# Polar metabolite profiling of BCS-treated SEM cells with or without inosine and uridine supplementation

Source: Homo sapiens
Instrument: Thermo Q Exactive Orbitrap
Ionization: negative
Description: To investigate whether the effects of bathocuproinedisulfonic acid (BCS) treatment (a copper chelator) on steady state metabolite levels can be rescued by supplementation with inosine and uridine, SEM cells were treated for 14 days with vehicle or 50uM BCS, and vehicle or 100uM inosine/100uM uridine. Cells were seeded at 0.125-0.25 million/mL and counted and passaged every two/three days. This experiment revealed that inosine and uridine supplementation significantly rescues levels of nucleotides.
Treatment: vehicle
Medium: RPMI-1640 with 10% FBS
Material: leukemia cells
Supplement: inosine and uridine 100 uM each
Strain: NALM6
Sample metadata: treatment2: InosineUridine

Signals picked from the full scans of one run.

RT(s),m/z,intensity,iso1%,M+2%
936,184.962,5.4e4,-,-
936,128.011,4.6e4,-,-
936,175.018,4.5e4,-,-
936,217.977,3.3e4,-,-
936,333.019,2.6e4,-,-
936,241.218,2.6e4,-,-
938,89.024,6.6e5,-,-
938,779.962,3.0e5,32,22
938,389.976,1.1e5,-,-
938,390.474,8.6e4,-,-
938,385.062,4.6e4,-,-
938,229.959,4.6e4,-,-
938,176.934,3.5e4,-,-
938,174.938,3.1e4,-,-
938,181.993,2.8e4,-,-
940,570.998,1.2e5,-,-
940,394.944,5.5e4,-,-
940,168.083,3.2e4,-,-
940,487.200,3.0e4,-,-
940,151.041,2.6e4,-,-
941,396.970,1.6e5,-,-
941,282.993,3.8e4,-,-
941,450.948,3.6e4,-,-
941,293.997,3.1e4,-,-
941,279.939,2.9e4,-,-
941,284.974,2.8e4,-,-
942,468.959,3.4e4,-,-
942,228.161,3.3e4,-,-
942,185.119,2.8e4,-,-
942,126.906,2.8e4,-,-
943,80.965,5.3e5,-,-
943,352.013,3.6e4,-,-
943,187.026,3.2e4,-,-
943,150.003,2.6e4,-,-
944,364.980,1.2e5,-,-
944,185.970,4.1e4,-,-
944,146.026,3.2e4,-,-
944,791.944,3.1e4,-,-
944,501.216,3.0e4,-,-
944,801.943,3.0e4,-,-
944,287.004,2.6e4,-,-
946,365.974,5.3e4,-,-
946,217.036,3.7e4,-,-
946,193.025,3.2e4,-,-
946,159.067,3.2e4,-,-
946,152.048,2.7e4,-,-
947,189.005,4.8e4,-,-
947,274.880,3.1e4,-,-
948,363.977,9.2e5,-,-
948,197.997,3.9e4,-,-
948,398.967,3.6e4,-,-
948,137.045,3.3e4,-,-
948,77.970,3.0e4,-,-
948,100.004,2.6e4,-,-
948,138.943,2.6e4,-,-
949,129.021,1.4e6,-,-
949,405.031,1.2e5,-,-
949,350.861,4.2e4,-,-
949,353.975,4.1e4,-,-
949,572.001,3.3e4,-,-
950,298.914,8.3e4,-,-
950,371.975,4.2e4,-,-
950,335.902,3.5e4,-,-
950,408.899,2.6e4,-,-
952,80.965,5.5e5,-,-
952,391.982,3.2e4,-,-
952,279.939,2.6e4,-,-
952,126.987,2.6e4,-,-
953,96.960,7.1e5,-,-
953,204.031,3.9e4,-,-
953,312.894,3.9e4,-,-
953,130.052,2.9e4,-,-
953,127.042,2.6e4,-,-
953,111.030,2.6e4,-,-
954,383.983,4.6e4,-,-
954,124.989,3.2e4,-,-
954,102.020,2.7e4,-,-
954,78.959,2.6e4,-,-
955,89.024,6.8e5,-,-
955,442.962,7.1e4,-,-
955,175.018,4.6e4,-,-
955,118.024,2.9e4,-,-
956,382.991,1.6e5,-,-
956,173.047,3.4e4,-,-
956,124.005,3.3e4,-,-
958,192.912,5.9e4,-,-
958,309.985,3.2e4,-,-
958,83.025,3.1e4,-,-
958,229.987,2.8e4,-,-
959,337.998,4.1e4,-,-
959,339.057,2.7e4,-,-
960,381.988,9.6e5,-,-
960,395.000,4.5e4,-,-
960,499.149,4.0e4,-,-
960,586.992,3.0e4,-,-
960,206.031,2.6e4,-,-
961,322.004,3.1e4,-,-
963,527.957,3.6e4,-,-
963,383.993,3.1e4,-,-
963,164.985,3.0e4,-,-
963,222.916,2.8e4,-,-
963,242.961,2.7e4,-,-
963,163.075,2.6e4,-,-
964,261.966,4.7e5,-,-
964,393.999,5.7e4,-,-
964,329.925,3.8e4,-,-
965,533.059,7.6e4,-,-
965,428.933,4.7e4,-,-
965,126.906,2.8e4,-,-
966,326.052,5.2e4,-,-
966,215.014,2.7e4,-,-
967,128.037,9.8e5,-,-
969,262.970,3.9e4,-,-
969,199.026,3.7e4,-,-
970,431.970,7.6e4,-,-
970,172.831,3.8e4,-,-
971,692.016,4.5e4,-,-
971,175.019,4.3e4,-,-
971,433.932,3.7e4,-,-
971,212.975,3.1e4,-,-
971,135.058,3.0e4,-,-
971,151.041,2.7e4,-,-
972,273.883,5.1e4,-,-
972,188.987,4.1e4,-,-
972,485.134,3.4e4,-,-
972,143.036,2.6e4,-,-
973,368.055,3.0e4,-,-
975,112.990,1.6e5,-,-
975,407.902,4.7e4,-,-
975,222.983,3.1e4,-,-
975,327.180,2.9e4,-,-
976,129.021,1.4e6,-,-
976,328.925,1.5e5,-,-
976,175.033,4.8e4,-,-
976,550.919,3.9e4,-,-
976,197.997,3.8e4,-,-
976,256.976,2.9e4,-,-
977,128.037,9.7e5,-,-
977,90.028,2.8e4,-,-
977,169.099,2.7e4,-,-
977,459.042,2.5e4,-,-
978,175.018,4.9e4,-,-
978,94.977,3.3e4,-,-
978,100.004,2.7e4,-,-
979,135.946,3.5e4,-,-
981,396.970,1.6e5,-,-
981,484.879,3.7e4,-,-
981,330.980,3.4e4,-,-
982,128.037,9.2e5,-,-
982,89.024,6.0e5,-,-
982,369.988,1.8e5,15,-
982,170.834,7.0e4,-,-
982,168.837,4.8e4,-,-
982,202.073,2.6e4,-,-
983,80.965,5.5e5,-,-
983,197.997,3.8e4,-,-
984,334.003,3.0e4,-,-
986,134.962,4.5e4,-,-
986,408.899,3.2e4,-,-
986,135.046,2.9e4,-,-
986,284.974,2.6e4,-,-
987,128.037,9.8e5,-,-
987,127.005,3.8e5,-,-
987,226.182,2.6e4,-,-
988,398.957,3.4e4,-,-
988,313.931,2.8e4,-,-
989,436.828,2.7e4,-,-
989,197.098,2.6e4,-,-
990,401.960,9.7e5,15,8
990,89.024,6.6e5,-,-
990,425.971,6.0e5,18,-
990,158.977,3.2e5,-,-
990,468.958,2.7e4,-,-
992,399.021,4.3e4,-,-
992,492.864,2.6e4,-,-
993,80.965,5.0e5,-,-
993,406.902,1.9e5,-,-
993,310.902,5.9e4,-,-
993,430.864,3.5e4,-,-
993,127.078,2.7e4,-,-
993,356.976,2.5e4,-,-
994,314.886,7.5e4,-,-
994,392.863,3.8e4,-,-
994,143.036,2.8e4,-,-
995,196.980,4.5e4,-,-
995,333.019,2.6e4,-,-
996,175.018,4.3e4,-,-
996,414.845,3.6e4,-,-
996,127.041,2.8e4,-,-
998,181.993,3.0e4,-,-
1000,80.965,5.4e5,-,-
1000,396.970,1.3e5,-,-
1000,175.034,4.8e4,-,-
1000,197.997,4.1e4,-,-
1000,357.010,3.9e4,-,-
1001,136.864,4.5e4,-,-
1001,370.944,2.7e4,-,-
1002,210.932,7.9e4,-,-
1002,283.961,6.0e4,-,-
1002,273.942,2.9e4,-,-
